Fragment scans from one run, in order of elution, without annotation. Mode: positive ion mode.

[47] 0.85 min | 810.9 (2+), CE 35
666.1  130
679.9  323
680.5  218
722.6  138
727.8  48
736.6  999
788.1  173
793.3  88
1065.4  69
1066.5  35
1164.5  166
1165.6  83
1221.5  66
1222.6  42

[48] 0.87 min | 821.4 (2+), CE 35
478.3  223
668.6  490
677.0  300
682.3  595
683.0  237
733.5  310
739.0  429
798.9  232
804.2  596
812.7  999
1133.5  305
1169.5  340
1226.6  495
1246.6  355

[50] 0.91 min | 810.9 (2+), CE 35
665.9  106
666.5  76
680.1  546
722.7  143
736.6  999
737.5  85
788.1  183
793.6  99
994.4  45
1065.5  102
1164.5  178
1165.6  86
1221.6  78
1222.6  50

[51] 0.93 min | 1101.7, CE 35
339.1  73
485.3  196
486.3  49
504.2  46
607.3  53
632.3  40
647.3  227
665.3  999
891.4  71
892.5  51
970.4  52
1043.4  217
1083.0  43
1083.7  260

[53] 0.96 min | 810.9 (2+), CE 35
666.1  131
680.0  552
680.9  63
722.6  157
736.6  999
737.5  93
787.8  84
788.7  87
793.2  83
1065.5  63
1164.5  176
1165.6  86
1221.5  57
1222.6  56

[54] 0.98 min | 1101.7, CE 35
339.3  55
485.2  155
486.2  89
504.3  66
607.1  76
632.3  45
647.3  291
665.4  999
834.0  42
875.5  44
891.4  73
970.6  31
1043.4  183
1083.7  229

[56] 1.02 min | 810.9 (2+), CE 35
666.0  137
680.1  530
680.9  73
722.7  157
727.8  71
736.5  999
737.4  142
787.8  104
788.5  110
793.5  121
1065.4  76
1164.5  194
1165.5  121
1221.6  88

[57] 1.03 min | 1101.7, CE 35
485.4  158
486.3  96
504.3  67
598.4  49
607.4  112
632.3  44
647.3  352
665.3  999
745.3  49
891.4  51
892.4  52
988.5  62
1043.5  191
1083.7  272

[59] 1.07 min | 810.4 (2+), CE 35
666.1  124
680.1  502
681.1  51
722.3  68
723.1  85
736.6  999
737.4  86
787.9  104
788.6  94
793.2  85
1065.4  75
1164.5  160
1165.6  111
1221.6  72

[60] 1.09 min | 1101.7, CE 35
339.2  37
391.3  31
485.4  172
486.3  50
504.3  40
607.3  59
647.3  173
665.2  999
859.4  31
891.4  73
892.4  39
988.5  38
1043.4  212
1083.6  237

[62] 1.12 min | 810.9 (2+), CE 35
666.1  130
680.1  549
681.0  50
722.7  128
727.7  39
736.6  999
737.5  88
788.1  155
793.2  72
1065.5  77
1164.5  157
1165.5  80
1221.6  75
1222.7  42

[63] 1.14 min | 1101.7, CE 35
391.4  43
485.3  138
486.3  63
504.3  74
514.3  38
607.3  70
632.2  48
637.4  32
647.4  325
665.3  999
891.5  80
892.4  73
1043.4  109
1083.7  248

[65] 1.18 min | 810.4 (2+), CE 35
666.0  142
680.0  510
722.6  114
736.5  999
788.0  184
793.1  70
793.8  37
994.4  36
1065.4  80
1066.5  36
1164.5  218
1165.6  87
1221.5  84
1222.6  48

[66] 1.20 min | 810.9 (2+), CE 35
666.0  136
679.8  284
680.4  268
722.5  89
723.1  64
727.6  54
736.6  999
737.4  84
788.1  158
793.6  83
1065.4  63
1164.5  146
1165.6  112
1221.6  70

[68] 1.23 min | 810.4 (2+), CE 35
665.9  80
666.5  44
680.0  522
722.6  157
727.6  42
736.5  999
788.1  188
793.2  93
994.4  50
1065.5  83
1164.5  203
1165.7  74
1221.6  102
1222.6  42

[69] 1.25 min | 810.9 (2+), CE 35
665.8  75
666.5  75
680.1  525
681.0  52
722.3  56
723.1  72
736.6  999
737.5  100
788.1  204
994.5  53
1065.5  70
1164.5  180
1165.6  74
1221.6  85

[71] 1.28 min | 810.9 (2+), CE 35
665.9  72
666.5  55
680.0  471
722.3  66
723.0  74
736.6  999
737.5  83
787.9  92
788.5  81
793.4  63
1065.5  75
1164.5  185
1165.6  87
1221.6  72

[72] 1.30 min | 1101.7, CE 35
485.3  165
486.3  59
514.2  59
598.4  37
607.3  87
647.3  314
665.2  999
745.6  41
834.5  35
891.5  92
892.4  59
988.6  34
1043.4  190
1083.5  361

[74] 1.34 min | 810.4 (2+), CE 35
665.8  90
666.5  67
679.8  312
680.5  289
722.6  131
736.6  999
737.5  70
788.2  177
793.6  82
1065.5  66
1164.5  194
1165.6  108
1221.6  71
1222.6  50

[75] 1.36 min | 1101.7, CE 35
339.3  45
485.3  153
486.4  60
504.2  48
607.3  70
647.4  247
665.4  999
834.4  29
891.4  41
892.2  71
970.6  50
988.5  30
1043.5  220
1083.7  216

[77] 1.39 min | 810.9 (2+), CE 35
666.1  260
680.1  836
680.9  83
722.7  209
727.6  83
736.4  999
737.0  811
788.1  343
793.2  140
1065.5  141
1164.5  263
1165.6  127
1221.6  96
1222.6  68

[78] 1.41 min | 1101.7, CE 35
339.3  52
485.5  176
486.4  110
504.4  49
607.4  103
647.4  255
665.3  999
859.5  46
891.4  82
892.4  49
988.5  50
1042.8  51
1043.5  203
1083.6  315

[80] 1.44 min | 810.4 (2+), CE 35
666.1  172
679.8  321
680.5  277
722.7  159
736.6  999
737.4  104
787.9  110
788.5  92
793.7  64
801.8  50
1065.5  98
1164.5  185
1165.6  111
1221.5  80

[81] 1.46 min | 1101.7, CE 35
339.1  62
391.3  40
485.3  204
486.3  76
504.3  45
607.3  121
632.3  43
647.3  324
665.3  999
891.4  56
892.4  51
988.6  37
1043.7  153
1083.5  337

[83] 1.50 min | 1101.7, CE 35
339.2  42
391.4  35
485.4  155
486.3  53
504.3  50
607.4  118
647.4  265
665.4  999
891.4  53
892.4  61
970.5  51
988.3  35
1043.4  186
1083.7  232

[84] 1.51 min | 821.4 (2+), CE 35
648.5  248
668.6  587
682.5  762
702.0  285
733.3  254
739.1  588
799.2  323
804.5  575
812.7  999
1133.5  397
1169.5  393
1226.5  525
1246.6  369
1247.6  271

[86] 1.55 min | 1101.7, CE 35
339.2  55
357.2  32
485.2  152
486.1  70
607.3  82
647.3  254
665.3  999
891.4  75
892.5  33
970.5  70
988.4  37
1043.4  242
1073.5  28
1083.7  355

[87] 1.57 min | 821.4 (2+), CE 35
668.5  611
677.1  267
682.5  917
702.1  290
739.0  411
799.2  301
804.7  651
812.8  999
813.6  342
1133.5  300
1169.5  315
1226.5  399
1227.6  268
1246.6  391

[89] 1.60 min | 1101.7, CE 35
485.3  173
504.3  43
514.3  36
607.3  65
647.3  325
664.7  33
665.4  999
891.4  115
892.4  91
970.6  50
988.4  38
1043.5  229
1073.3  40
1083.6  268

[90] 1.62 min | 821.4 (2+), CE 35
478.2  290
668.5  508
682.5  854
725.0  274
738.9  437
804.1  636
812.8  999
813.6  410
1133.5  289
1169.5  430
1226.5  470
1227.5  293
1246.7  353
1247.6  260

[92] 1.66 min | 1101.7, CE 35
339.2  61
357.3  39
391.1  47
485.3  145
486.4  75
504.2  54
607.2  81
647.4  272
665.4  999
891.3  104
892.4  67
970.5  48
1043.4  165
1083.6  293

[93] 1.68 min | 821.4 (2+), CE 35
478.2  287
668.5  400
682.5  863
733.6  213
738.9  524
799.3  265
804.3  538
812.7  999
1133.6  364
1169.5  304
1226.5  466
1227.7  205
1246.6  320
1247.7  235

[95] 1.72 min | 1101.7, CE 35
339.2  99
357.2  42
485.3  217
486.3  36
504.5  50
514.5  39
607.3  78
647.4  321
665.4  999
891.4  48
892.5  33
988.6  37
1043.5  233
1083.6  301

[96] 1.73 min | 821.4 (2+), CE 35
668.5  379
682.5  882
690.9  269
739.0  366
799.8  242
804.2  418
804.9  280
812.8  999
813.4  310
1169.4  346
1226.5  434
1227.5  249
1246.5  300
1247.6  370

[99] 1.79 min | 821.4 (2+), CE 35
668.5  578
682.2  421
682.9  316
733.7  380
738.8  278
804.1  604
804.9  251
812.7  999
1133.6  282
1169.5  267
1226.5  339
1227.5  275
1246.7  408
1247.7  250

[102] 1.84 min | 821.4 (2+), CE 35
668.5  674
676.8  242
682.2  507
682.9  355
690.8  277
733.4  262
804.4  626
812.8  999
1133.6  344
1169.5  475
1226.4  393
1227.5  324
1246.6  360
1247.7  247

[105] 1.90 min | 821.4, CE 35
396.2  270
478.3  326
668.5  892
673.7  274
677.2  356
682.5  907
725.1  222
733.6  421
738.8  418
799.1  473
803.9  415
804.6  621
812.4  415
813.1  999

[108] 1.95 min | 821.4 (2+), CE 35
668.5  624
677.1  361
682.2  691
683.0  413
733.7  320
739.0  452
804.3  692
812.7  999
813.6  436
1133.5  392
1169.5  429
1226.5  417
1227.6  357
1246.6  358

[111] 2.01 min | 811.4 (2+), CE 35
666.2  116
680.3  527
681.1  147
722.8  141
736.8  999
737.5  359
788.5  228
794.1  95
802.0  79
1066.5  82
1164.6  114
1165.6  207
1166.6  64
1222.6  90

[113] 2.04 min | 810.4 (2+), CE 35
665.9  169
680.0  781
722.6  231
727.7  56
736.4  999
737.0  425
788.1  295
793.2  145
994.5  78
1065.5  109
1164.6  254
1165.5  94
1221.6  132
1222.6  57

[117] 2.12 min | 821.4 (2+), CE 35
478.3  387
668.6  830
682.5  999
733.6  353
738.8  374
803.8  446
804.6  553
812.4  624
813.1  793
1133.6  518
1169.5  454
1226.4  688
1227.5  368
1246.6  560

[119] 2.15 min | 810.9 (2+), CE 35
666.1  140
680.1  520
681.0  50
722.4  80
723.0  66
736.6  999
737.5  74
787.9  96
788.6  88
793.2  77
1065.4  71
1164.5  175
1165.5  90
1221.5  74

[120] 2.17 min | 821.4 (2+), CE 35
668.4  475
682.6  882
691.0  268
738.9  471
799.2  302
804.3  563
805.1  291
812.7  999
813.5  270
1133.5  331
1169.5  457
1226.5  463
1227.6  254
1246.6  384

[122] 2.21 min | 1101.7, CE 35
339.3  57
485.4  164
486.4  64
598.4  36
607.3  85
647.4  255
665.3  999
833.4  36
834.3  40
891.5  91
892.4  74
988.5  35
1043.4  216
1083.6  312

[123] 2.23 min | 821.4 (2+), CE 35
478.3  226
668.3  487
677.0  373
682.3  430
739.2  343
799.3  271
804.1  221
804.9  309
812.9  999
1133.6  248
1169.4  300
1226.4  393
1246.6  349
1247.6  229

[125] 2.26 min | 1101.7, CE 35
339.1  58
485.3  140
486.3  79
504.3  82
598.5  45
607.2  130
647.4  271
665.3  999
745.5  49
891.7  110
970.4  46
1043.5  224
1083.1  46
1083.7  235

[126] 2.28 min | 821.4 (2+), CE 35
478.3  176
668.4  284
676.9  215
682.5  755
738.8  236
804.2  329
812.7  999
1133.5  269
1134.5  180
1169.4  367
1226.5  476
1227.6  204
1246.7  360
1247.6  248

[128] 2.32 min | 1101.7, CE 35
485.3  200
486.3  98
514.3  40
536.2  48
607.3  95
632.4  52
647.3  345
665.3  999
891.4  108
892.5  59
970.7  44
988.3  53
1043.4  334
1083.6  298

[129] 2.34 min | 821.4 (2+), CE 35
478.3  214
668.5  781
682.5  999
691.1  270
725.1  312
733.7  343
738.8  233
798.8  216
804.4  659
812.8  939
1169.5  532
1226.5  523
1227.6  261
1246.6  474

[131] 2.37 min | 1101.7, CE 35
339.2  58
485.3  164
486.3  61
504.3  50
598.4  54
607.3  62
632.4  45
647.4  270
665.3  999
891.4  50
892.4  76
970.7  43
1043.5  193
1083.7  293

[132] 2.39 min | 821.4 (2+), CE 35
668.5  638
677.1  366
682.5  899
733.4  264
739.1  462
799.3  364
804.2  595
804.9  378
812.7  999
1133.5  362
1169.5  476
1226.5  447
1227.6  281
1246.6  281

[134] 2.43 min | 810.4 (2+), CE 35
666.0  154
680.0  549
722.7  148
727.6  63
736.6  999
787.9  138
788.6  61
793.5  66
994.6  44
1065.5  89
1164.5  185
1165.6  81
1221.6  75
1222.7  36

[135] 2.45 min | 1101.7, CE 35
339.3  48
391.3  46
485.2  163
607.3  140
647.3  303
664.8  71
665.4  999
859.5  48
891.4  60
892.5  74
970.5  62
988.3  53
1043.5  156
1083.7  344

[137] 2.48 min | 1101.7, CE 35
339.2  47
485.3  124
486.2  111
504.3  78
579.3  47
607.4  50
647.4  365
665.3  999
891.4  51
892.4  89
988.6  71
1043.5  252
1073.6  48
1083.6  252

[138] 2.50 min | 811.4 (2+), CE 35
666.3  174
680.3  567
681.1  159
723.0  176
736.8  999
737.5  392
788.5  210
793.6  96
802.0  66
1066.5  113
1164.6  111
1165.6  165
1166.7  52
1222.6  75

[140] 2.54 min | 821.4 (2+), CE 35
668.6  493
682.5  777
702.1  233
725.2  273
733.7  231
739.0  452
799.4  241
804.2  559
804.9  273
812.7  999
813.5  392
1169.6  323
1226.6  364
1246.6  387

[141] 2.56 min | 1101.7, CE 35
339.2  74
456.2  45
485.3  129
486.4  43
504.3  39
598.3  42
607.4  150
647.4  246
665.3  999
712.5  41
891.5  121
892.5  48
1043.4  257
1083.6  271

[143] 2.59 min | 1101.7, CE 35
339.3  42
485.3  184
486.2  47
514.3  36
598.2  33
607.2  87
647.3  227
665.3  999
891.4  58
892.4  32
970.4  55
988.6  27
1043.5  144
1083.5  228

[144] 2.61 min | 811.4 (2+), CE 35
666.3  162
679.9  265
680.6  466
722.9  160
736.8  999
737.6  272
788.4  180
789.2  75
793.7  122
1066.5  74
1164.5  114
1165.5  213
1166.5  67
1222.6  98

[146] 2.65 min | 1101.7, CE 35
339.3  50
372.2  42
391.2  63
485.4  187
486.3  61
504.3  55
607.4  76
647.3  311
665.3  999
891.3  79
892.3  72
970.3  34
1043.5  134
1083.6  299

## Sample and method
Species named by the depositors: Eucommia ulmoides
Acquired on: LTQ-FT (Thermo Fisher Scientific)
Sample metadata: isolate: KDRI2022_SE33_EU0001; tissue: leaf; organism: Eucommia ulmoides
Project: Eucommia ulmoides leaf metabolite analysis
